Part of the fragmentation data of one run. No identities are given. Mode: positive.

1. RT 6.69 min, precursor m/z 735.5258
733.4648|100
547.3649|86
717.4622|76
548.3748|45
407.2627|42
689.4487|40
227.1286|37
381.1838|37
437.2083|37
427.2557|36

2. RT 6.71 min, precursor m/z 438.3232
436.3014|100
217.1549|70
244.0866|65
321.2458|63
213.1066|62
435.5350|60
251.1332|59
105.0683|58
125.0732|58
349.2945|58

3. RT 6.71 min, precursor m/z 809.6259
184.0753|100
807.5245|37
481.3025|36
105.0703|30
139.0751|29
407.3345|28
215.0676|27
288.2144|27
745.4315|26
508.3009|26

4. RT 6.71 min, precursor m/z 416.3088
161.0525|100
413.3217|67
361.3528|65
151.8946|62
398.2313|62
221.1437|59
130.9792|58
116.0827|57
185.1254|57
135.1147|56

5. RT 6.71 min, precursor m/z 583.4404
581.3698|100
262.2581|54
581.3324|47
211.0998|42
249.1557|41
311.2610|39
580.3677|34
163.1209|31
455.3348|31
183.1046|30

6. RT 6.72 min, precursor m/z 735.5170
547.3582|100
733.4675|90
417.2269|79
732.4424|48
717.4542|47
732.5136|46
155.1098|42
731.4726|42
548.3552|35
175.1139|34

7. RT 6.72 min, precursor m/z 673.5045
671.4400|100
93.0713|81
670.4487|75
209.1379|65
427.1882|65
345.2002|61
267.1606|55
555.3443|54
183.1135|52
227.1335|50

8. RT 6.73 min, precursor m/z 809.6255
184.0721|100
807.5234|44
147.1145|27
124.9954|25
465.2899|23
185.0729|22
227.1233|22
313.2800|22
141.1015|21
361.2344|20

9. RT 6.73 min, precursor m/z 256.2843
144.1389|100
208.2001|94
201.2268|89
158.1524|81
197.1043|81
102.0912|80
93.0655|78
164.9802|74
222.9928|69
224.7601|67

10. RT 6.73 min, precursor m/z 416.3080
413.3190|100
351.2223|66
414.2985|64
273.2195|63
271.1331|50
293.3380|50
381.3474|50
281.1918|49
177.1636|44
395.3831|44

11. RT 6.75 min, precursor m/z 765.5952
763.5009|100
762.4631|55
251.1131|53
319.1892|53
761.5031|47
293.2068|46
762.9164|46
317.1992|42

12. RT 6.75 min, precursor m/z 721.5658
719.4599|100
717.4728|59
166.0907|52
367.2092|47
718.4708|46
465.3507|44
419.2395|39
184.0691|39
350.1984|38
233.1142|37

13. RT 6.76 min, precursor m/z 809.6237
807.4838|100
184.0741|99
807.5383|78
465.3326|68
107.0836|49
483.3386|42
754.4703|39
149.0602|37
429.2707|37
121.1088|37

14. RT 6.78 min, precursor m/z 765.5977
763.4933|100
761.4558|65
521.3313|62
762.5376|61
418.2428|53
128.0486|52
762.4778|51
187.1412|49
485.2882|47
137.1295|44

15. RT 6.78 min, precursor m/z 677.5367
675.4429|100
111.0815|46
674.4468|46
616.4149|40
209.0792|39
217.1245|38
507.3690|35

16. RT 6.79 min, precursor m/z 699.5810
697.4509|100
401.2276|33
179.1011|32
385.2175|31
327.1951|31
189.1296|28
696.4520|28
695.4559|25
218.0614|25
172.1260|24

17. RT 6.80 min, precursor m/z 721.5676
719.4649|100
719.4558|81
718.4688|62
533.3640|40
209.0761|34
417.2207|33
719.5560|32
333.1948|31
603.3763|30
603.3419|30

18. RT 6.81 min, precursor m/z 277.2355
151.0637|100
150.0556|57
166.0845|30
134.0593|24
152.0685|13
167.0854|11
106.0647|8
107.9989|7
143.0094|7
109.0660|7

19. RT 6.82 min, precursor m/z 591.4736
411.3625|100
589.4265|40
412.3648|34
317.1724|11
157.1009|6
413.3671|5
107.0853|4
145.1008|4
107.0513|3
318.1714|3

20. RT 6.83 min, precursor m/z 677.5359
675.4368|100
674.4551|81
365.1360|58
349.2693|55
345.1927|51
317.1600|42
314.1746|41
577.3924|38
673.4522|38
203.1479|37

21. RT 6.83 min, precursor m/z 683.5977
353.2653|100
681.4462|27
354.2656|26
493.3303|14
530.3506|7
239.0948|7
529.3401|6
280.1125|6
389.2004|6
511.3201|6

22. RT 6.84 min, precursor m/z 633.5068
631.4145|100
630.4161|38
333.1643|32
291.1555|29
317.1757|27
339.2456|22
613.3957|22
519.3217|20
281.1885|20
107.0980|19

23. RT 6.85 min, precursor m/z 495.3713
493.3376|100
285.2411|50
183.0721|38
493.4193|31
199.0130|29
103.0499|28
293.1814|28
191.1037|27
108.0942|27
152.9576|26

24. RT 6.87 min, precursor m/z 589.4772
411.3578|100
317.1721|85
587.3926|47
587.3535|43
318.1773|38
412.3654|33
291.1516|29
275.1612|29
326.2047|24
381.9020|22

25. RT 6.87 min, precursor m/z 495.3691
493.3166|100
413.3235|72
414.3093|39
397.3508|31
198.0155|31
414.3922|31
95.0842|29
135.1216|28
169.1543|27
211.1198|27

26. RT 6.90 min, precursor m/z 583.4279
521.3882|100
581.3875|65
315.1519|63
227.1306|57
123.0820|50
96.0901|50
229.1520|50
189.0940|49
317.1698|49
247.2283|47

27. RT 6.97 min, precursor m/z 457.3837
455.3200|100
105.0703|89
232.2145|64
407.4590|62
142.9311|57
150.0670|57
274.1869|55
153.8912|53
189.1651|53
223.1473|53

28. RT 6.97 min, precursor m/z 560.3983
261.1450|100
557.3803|69
439.3434|68
557.3335|61
558.4237|58
542.3909|57
264.1583|55
541.3798|53
558.3743|53
223.0983|51

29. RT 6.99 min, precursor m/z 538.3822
535.3735|100
536.3652|96
149.0972|64
477.3492|61
159.1202|59
241.1255|48
493.3437|47
85.1111|46
534.4021|45
535.5013|45

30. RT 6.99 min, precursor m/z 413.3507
192.1828|100
188.1517|90
287.2159|88
411.3012|88
109.1014|85
133.1009|80
150.0864|80
185.1578|79
312.3058|79
97.1005|75

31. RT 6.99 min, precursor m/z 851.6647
849.5316|100
848.5803|52
369.3002|43
695.4411|43
331.1848|39
505.2344|38
847.5045|37
807.9953|37
521.3477|35
481.3249|35

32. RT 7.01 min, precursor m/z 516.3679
514.3591|100
513.3475|84
321.2340|55
261.1204|50
455.3093|43
455.3373|42
191.0831|42
153.0659|39
165.0900|39
285.2949|38

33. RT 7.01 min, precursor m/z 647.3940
527.3898|100
645.4208|99
335.2173|67
345.2064|60
528.3863|55
359.2213|53
483.3577|51
337.2523|46
265.1045|44
232.8542|41

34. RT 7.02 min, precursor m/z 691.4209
689.4606|100
571.4180|55
389.3134|31
417.2230|29
391.2427|26
547.3976|25
110.9285|24
365.1285|24
629.4166|23
249.1183|22

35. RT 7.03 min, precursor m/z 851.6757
848.5558|100
849.5333|90
849.5831|79
447.3192|77
135.1206|75
447.2873|66
659.4589|66
422.2623|61
465.3124|61
577.3654|61

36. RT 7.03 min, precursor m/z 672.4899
669.4286|100
123.1172|74
515.3710|74
670.4380|66
211.0931|59
589.4302|55
359.2282|48
493.3484|47
314.2734|43
377.2375|37

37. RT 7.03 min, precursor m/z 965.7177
961.6336|100
495.3268|87
963.6801|81
683.3635|77
495.3583|68
293.2099|64
233.1154|58
962.6626|57
123.0842|57
337.1926|57

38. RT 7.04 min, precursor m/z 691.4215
571.4159|100
689.4609|100
413.3365|46
533.3333|43
688.4540|40
347.2550|40
675.4241|39
365.1270|38
375.2627|37
402.2366|35

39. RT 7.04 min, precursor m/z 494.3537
491.3318|100
381.2764|64
183.0736|42
424.3224|41
105.0683|35
492.3422|34
166.0957|33
193.0494|33
429.1552|32
183.1031|30

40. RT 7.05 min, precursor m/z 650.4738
647.3431|100
647.4542|86
648.4528|64
463.3005|62
648.3528|61
647.3958|60
648.4299|50
281.1336|43
281.1850|36
562.3632|36

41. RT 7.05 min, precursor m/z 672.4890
669.4205|100
670.4648|66
669.4680|64
641.4377|48
669.9050|48
589.4336|44
482.3067|44
223.1361|41
670.4155|40
574.4191|39

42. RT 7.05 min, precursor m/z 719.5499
717.4875|100
417.2221|86
715.4774|59
419.2353|44
716.4783|42
465.2707|37
361.2316|34
651.9232|30
365.1539|29
464.2644|29

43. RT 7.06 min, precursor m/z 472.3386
217.1024|100
347.2527|80
402.2172|60
191.1008|53
461.2987|49
125.0638|48
98.0669|47
149.1280|46
137.0981|45
151.0379|44

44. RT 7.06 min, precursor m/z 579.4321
577.4069|100
273.1537|14
313.2071|13
576.3937|13
295.1525|12
161.0701|11
163.0776|11
135.1331|11
145.1121|11
523.3987|11

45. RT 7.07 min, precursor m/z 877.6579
875.5598|100
873.5502|51
413.2633|44
417.2589|40
631.3275|40
689.5276|40
874.7916|39
263.1313|39
491.3327|38
569.3356|36

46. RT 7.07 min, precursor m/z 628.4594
625.3889|100
626.4235|85
625.4405|73
389.2458|72
331.1856|70
133.1019|68
123.0796|66
333.2036|59
313.2094|57
441.3239|56

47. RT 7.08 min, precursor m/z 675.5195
673.4438|100
641.4285|61
419.2181|47
119.0842|40
149.0626|39
672.4260|39
337.1046|37
337.1740|34
672.9294|31
393.2625|31

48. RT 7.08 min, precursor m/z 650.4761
647.4330|100
648.4572|84
313.2148|39
647.3333|38
226.9476|34
365.2527|30
281.1383|29
608.3783|27
647.7863|27
648.7866|27

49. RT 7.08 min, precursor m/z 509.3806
258.2479|100
91.0583|95
507.3456|95
244.1144|93
408.9130|93
107.0835|89
257.1402|89
187.1438|87
193.1045|87
191.1091|84

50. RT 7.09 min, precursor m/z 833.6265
831.5476|100
184.0773|65
119.0843|47
379.2193|40
477.3590|40
163.1058|39
691.4108|38
111.0480|37
62.0614|35
334.1833|35

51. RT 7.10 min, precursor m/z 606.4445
603.4087|100
604.4196|85
581.3486|56
323.2737|41
283.2691|34
349.1577|34
377.2200|33
447.3043|31
188.1055|29
365.1402|29

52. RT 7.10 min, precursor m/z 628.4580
625.4284|100
284.2643|54
149.1328|54
333.1660|51
219.1006|47
423.2900|46
355.2752|44
609.4366|44
438.3435|43
175.2026|41

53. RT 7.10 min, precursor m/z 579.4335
577.4037|100
577.3655|53
335.1805|33
209.1224|30
576.3495|29
461.3591|24
313.2697|24
539.3693|24
337.2621|20
301.2081|19

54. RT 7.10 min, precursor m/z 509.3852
507.3520|100
272.2739|81
197.0748|54
313.2811|53
314.2890|51
145.1003|44
243.2052|40
231.1371|39
199.1506|37
342.1844|37

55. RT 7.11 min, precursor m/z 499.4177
175.1485|100
189.1634|84
191.1762|49
161.1315|43
107.0855|42
109.1000|36
133.1002|36
149.1323|34
217.1933|33
119.0841|32

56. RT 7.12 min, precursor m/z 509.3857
197.0799|100
507.3709|51
149.0950|38
313.2774|36
119.0821|32
314.2735|28
506.3319|26
227.0766|24
111.0836|23
179.1011|23

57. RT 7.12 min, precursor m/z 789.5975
786.0392|100
787.5394|93
785.5493|87
184.0736|80
786.5435|69
787.0520|66
787.4752|57
281.1286|54
535.2936|51
507.2808|45

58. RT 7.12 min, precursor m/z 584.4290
581.3900|100
317.1811|77
421.2522|60
261.1496|57
581.3284|57
582.3925|53
465.3055|51
70.9365|50
264.2326|49
210.9870|48

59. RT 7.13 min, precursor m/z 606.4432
603.4416|100
604.4445|66
539.4087|16
568.3552|14
447.3419|11
567.3701|11
319.1894|9
536.3546|9
539.3827|9
261.1047|8

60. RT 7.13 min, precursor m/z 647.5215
333.2015|100
645.5083|89
345.2051|86
645.4331|86
644.4485|78
305.1642|72
211.0957|65
645.9216|61
160.1302|56
251.1017|55

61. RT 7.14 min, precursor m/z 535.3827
533.3791|100
533.3510|99
533.3603|57
143.0879|52
475.3221|47
476.3123|47
91.0507|47
161.0954|39
211.0971|39
532.3682|35

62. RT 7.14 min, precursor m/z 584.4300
581.3934|100
213.1123|93
261.1381|88
265.1383|83
582.4332|83
571.2067|82
265.0995|76
582.3771|69
356.2037|68
421.2598|66

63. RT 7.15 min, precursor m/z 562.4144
559.4111|100
560.4119|72
233.1195|57
261.1440|46
560.1260|27
207.1354|20
159.1176|20
359.2125|20
211.1313|16
358.3348|16

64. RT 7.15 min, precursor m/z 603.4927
601.4160|100
535.3298|91
246.1472|75
274.1432|63
314.1358|57
475.3095|52
536.3411|50
542.3444|50
292.1552|48
228.1362|44

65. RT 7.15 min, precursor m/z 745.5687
463.2510|100
420.2295|64
403.2523|55
743.4859|50
742.4617|49
157.1023|49
341.2467|43
569.3992|38
743.5750|37
417.2143|36

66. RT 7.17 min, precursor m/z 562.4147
559.4173|100
560.4202|45
233.1120|3
166.0880|3
359.2128|3
319.2304|3
207.1333|3
321.2415|3
235.1366|2
261.1490|2

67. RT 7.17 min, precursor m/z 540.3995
538.3809|100
537.3640|97
408.3824|84
538.3374|81
321.2324|50
525.3727|48
465.3149|47
163.1142|44
269.1384|38
450.3203|37

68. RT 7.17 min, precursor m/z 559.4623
301.2119|100
347.2520|87
261.1441|71
557.3805|69
235.1265|46
302.2109|40
136.0686|32
255.1642|32
287.2194|32
222.1206|29

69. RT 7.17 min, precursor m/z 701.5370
401.2333|100
699.4686|35
698.4663|35
402.2255|31
403.2477|30
417.2402|25
249.1146|23
107.0835|21
365.1997|21
185.1281|20

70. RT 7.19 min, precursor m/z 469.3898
467.3254|100
109.0994|96
261.1195|51
356.8725|51
288.1641|48
313.2803|48
147.1267|46
159.1053|46
121.0631|45
150.1012|44

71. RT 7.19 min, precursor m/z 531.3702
219.0610|100
529.3595|50
220.0614|39
275.0874|32
301.2113|22
197.0830|19
201.0500|18
349.2688|18
293.0915|17
233.1143|16

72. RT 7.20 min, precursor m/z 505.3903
503.3355|100
195.0648|54
503.3765|49
389.2785|43
131.0931|37
95.0520|35
292.1577|35
175.0737|34
225.1362|34
251.1284|34

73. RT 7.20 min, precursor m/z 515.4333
257.2482|100
513.3512|67
239.2349|39
230.1175|38
513.3057|35
456.3095|33
456.3382|32
258.2547|30
397.2796|25
321.2354|22

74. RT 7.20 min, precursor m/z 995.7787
509.3427|100
510.3503|63
507.3351|52
993.6586|52
535.3488|46
505.3463|40
991.6233|40
479.3233|32
211.0969|29
533.3657|28

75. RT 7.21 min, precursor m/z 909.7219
907.5560|100
907.6044|96
906.6153|85
191.1203|61
509.3310|60
906.5767|58
482.3860|55
628.3810|54
289.1404|53
530.3557|49

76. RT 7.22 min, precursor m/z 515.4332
513.3591|100
167.1071|58
231.1245|57
387.2487|56
472.0430|53
321.2379|47
291.1999|46
213.1352|43
107.0795|39
132.9920|39

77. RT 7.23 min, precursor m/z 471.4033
276.2059|100
135.1194|98
119.0843|90
173.0901|85
321.2104|85
301.1273|83
333.2860|83
334.2124|81
133.1112|80
177.1293|80

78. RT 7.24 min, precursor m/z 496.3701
135.1130|100
494.3602|87
493.3441|86
191.1038|68
481.3613|66
313.2758|65
125.0971|61
171.0988|55
179.1810|49
191.0846|48

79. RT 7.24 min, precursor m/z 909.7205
493.3676|100
906.5558|93
507.3487|92
907.6146|90
515.3464|89
521.3388|84
59.9537|75
313.2802|74
907.5685|73
522.3491|67

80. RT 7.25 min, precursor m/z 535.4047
533.3560|100
387.2526|46
235.1367|38
189.0832|37
200.8576|37
311.0808|36
351.2151|36
475.3370|36
106.0122|35
151.1163|35

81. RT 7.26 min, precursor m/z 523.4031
211.0939|100
313.2733|66
521.3491|42
209.0794|19
314.2737|18
212.0992|16
520.3695|10
203.1801|9
123.1152|9
221.2238|9

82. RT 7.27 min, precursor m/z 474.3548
472.3659|100
471.3669|77
363.1734|34
472.3086|32
195.0954|24
275.1739|24
147.9915|24
187.1659|24
127.0740|23
171.1076|23

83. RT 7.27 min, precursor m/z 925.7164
922.0116|100
523.3604|51
923.0032|29
789.9915|28
524.3604|26
923.5692|22
250.9120|17
521.3448|17
677.9585|15
321.9353|14

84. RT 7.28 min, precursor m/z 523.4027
521.3458|100
209.0778|59
211.0953|47
313.2729|42
267.1207|23
265.1037|14
210.0825|14
314.2744|9
246.1458|6
212.0933|5

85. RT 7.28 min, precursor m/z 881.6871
879.5951|100
878.5798|79
523.3607|79
383.3103|70
95.0879|56
524.3557|53
507.3590|52
211.1055|52
746.5060|43
877.5578|40

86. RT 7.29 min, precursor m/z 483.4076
481.3511|100
227.1306|31
239.2380|26
107.0846|17
125.0969|15
227.1577|13
395.0870|13
463.2918|12
123.0930|12
153.0906|12

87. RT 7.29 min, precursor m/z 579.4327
577.4083|100
577.3715|95
267.1245|38
169.0861|38
313.2729|32
158.1010|28
121.1001|27
276.1533|27
449.3254|25
228.2169|25

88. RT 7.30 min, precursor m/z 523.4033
521.3447|100
211.0930|32
313.2728|19
267.1226|15
209.0776|11
210.0822|6
125.0943|5
212.0973|5
227.1216|4
471.1575|4

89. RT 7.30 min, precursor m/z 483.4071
171.1015|100
227.1272|90
481.3611|64
125.0976|60
95.0825|42
135.0826|36
109.1010|35
172.1043|35
239.2365|33
107.0869|29

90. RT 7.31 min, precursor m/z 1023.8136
523.3614|100
524.3644|30
521.3436|11
525.3664|4
522.3488|4
211.0934|2
313.2721|1

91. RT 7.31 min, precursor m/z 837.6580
523.3678|100
834.5453|69
835.5426|61
109.0973|56
697.4830|56
776.5045|55
507.3440|48
313.2678|47
521.3523|46
570.3378|46

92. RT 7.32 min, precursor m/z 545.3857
233.0757|100
289.1028|62
543.3835|28
209.0776|27
211.0926|27
301.2115|24
163.1210|23
313.2714|23
290.1023|21
234.0862|20

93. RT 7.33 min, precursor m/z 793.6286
791.5425|100
184.0663|75
661.4506|57
520.3146|54
548.3520|53
551.3372|50
325.1963|48
637.4656|47
107.0815|46
182.1075|46

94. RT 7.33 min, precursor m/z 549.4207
547.3586|100
211.0925|66
546.3530|30
339.2876|29
265.1334|24
223.0938|22
421.2617|21
235.0930|19
96.0862|19
175.1183|18

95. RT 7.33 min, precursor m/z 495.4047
217.1418|100
109.0992|92
272.8089|78
436.4402|77
492.2583|74
178.1018|71
336.2657|71
92.9773|70
163.1539|70
242.2477|70

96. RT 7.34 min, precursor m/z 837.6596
835.5536|100
834.5674|78
730.4775|46
567.3311|44
167.1481|34
473.2618|33
375.2279|32
465.3397|32
120.9075|31
203.1128|31

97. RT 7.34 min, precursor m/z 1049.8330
523.3585|100
549.3765|95
524.3618|40
550.3797|37
551.3900|31
547.3560|31
545.3481|25
525.3652|21
521.3499|18
546.3385|18

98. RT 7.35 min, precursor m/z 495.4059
381.2764|100
217.1465|54
313.2753|48
493.3598|46
379.2564|39
135.0824|36
223.1385|35
109.1015|34
175.1500|34
138.1014|34

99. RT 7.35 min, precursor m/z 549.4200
547.3605|100
211.0937|24
485.2533|24
267.1199|21
249.1049|19
300.2618|17
339.2898|17
121.0985|15
199.1075|13
215.0649|13

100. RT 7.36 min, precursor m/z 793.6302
791.5156|100
791.5723|52
789.5330|40
345.2038|34
790.5368|33
790.5500|33
158.9674|33
449.3182|33
790.4954|31
337.2489|30

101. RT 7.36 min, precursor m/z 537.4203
535.3607|100
225.1179|58
305.1852|34
521.3835|34
267.1500|33
107.0878|31
119.1213|30
218.1160|30
350.3511|30
223.0880|29

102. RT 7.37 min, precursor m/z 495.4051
493.3368|100
423.2928|94
97.0967|85
127.0829|84
427.3127|79
255.1706|70
109.0870|69
492.8286|69
239.1250|68
443.2301|68

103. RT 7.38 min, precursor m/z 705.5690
703.4639|100
307.1548|57
233.1271|50
702.4904|49
702.4724|43
519.3540|39
302.1324|39
417.2664|37
571.3643|37
267.1566|35

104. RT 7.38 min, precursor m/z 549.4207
547.3650|100
211.0976|34
253.0404|18
546.3629|16
109.1057|14
262.2487|13
547.4354|12
320.9682|11
503.2792|11
136.0781|11

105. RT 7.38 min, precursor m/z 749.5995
747.4884|100
745.5098|72
419.2411|60
746.5212|47
449.3202|45
733.5082|43
262.2570|42
490.0068|37
289.1033|37
291.2034|35

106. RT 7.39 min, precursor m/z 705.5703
703.4959|100
703.4723|78
703.4494|78
217.0936|51
701.4465|51
365.1417|49
403.2403|42
645.4372|35
442.7739|34
313.2769|34

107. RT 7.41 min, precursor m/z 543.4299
485.3850|100
541.3745|85
185.1337|49
539.3329|49
317.1640|47
345.2150|47
427.3449|45
183.0992|43
217.1200|43
524.4466|43

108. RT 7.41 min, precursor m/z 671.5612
401.2255|100
669.4358|80
668.4133|69
250.1497|68
361.2270|60
373.2395|57
668.5159|56
374.2006|53
135.0871|52
343.2210|50

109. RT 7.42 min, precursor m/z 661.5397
659.4587|100
361.2344|55
658.4319|41
321.1854|35
361.2773|31
223.0902|29
334.1710|29
335.1722|28
333.1664|27
591.4298|26

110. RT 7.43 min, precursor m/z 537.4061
535.3784|100
520.3712|59
293.2181|48
179.1011|47
534.3381|47
273.1803|45
335.2638|43
225.1092|41
289.2823|41
492.4526|40

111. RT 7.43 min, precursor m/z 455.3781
121.1001|100
119.0995|82
345.1741|77
339.2773|73
437.3839|68
51.9802|66
157.9760|64
187.1477|63
172.1208|62
192.0451|62

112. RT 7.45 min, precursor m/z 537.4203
535.3616|100
535.3926|98
207.1027|88
401.2677|69
535.3489|60
225.1091|56
159.1066|55
193.1224|51
109.0682|48
484.0731|42

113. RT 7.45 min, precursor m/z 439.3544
287.2464|100
189.1596|94
306.2489|94
121.1022|92
233.1548|90
436.3821|90
203.1752|87
324.2431|87
207.1771|81
157.9785|79

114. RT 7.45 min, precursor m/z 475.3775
321.2369|100
298.1909|97
234.1549|91
439.0739|91
257.2999|84
111.0542|83
221.1142|83
121.0978|79
107.0897|74
473.3522|74

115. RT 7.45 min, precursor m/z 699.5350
401.2273|100
697.4694|56
402.2341|30
695.4849|19
419.2448|19
425.2177|19
696.4728|17
515.3822|16
311.2841|14
337.1572|13

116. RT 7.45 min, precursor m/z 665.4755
662.4831|100
663.4721|78
661.4871|30
131.0885|23
211.0930|22
662.4119|21
123.0797|21
529.2693|20
410.2103|19
393.2181|17

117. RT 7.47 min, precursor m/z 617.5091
317.1732|100
615.4271|99
337.1962|34
363.2075|31
557.4487|29
265.1912|28
178.9681|28
604.9992|28
277.1517|27
431.2959|27

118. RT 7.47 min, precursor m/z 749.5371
747.5001|100
745.5079|81
746.4985|56
561.3793|45
419.2411|44
493.2470|44
267.1259|43
377.2299|43
277.1484|41
568.4066|39

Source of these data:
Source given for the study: LapTop
Acquired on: maXis
Study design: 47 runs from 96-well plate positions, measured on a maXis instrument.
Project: LapTop v2
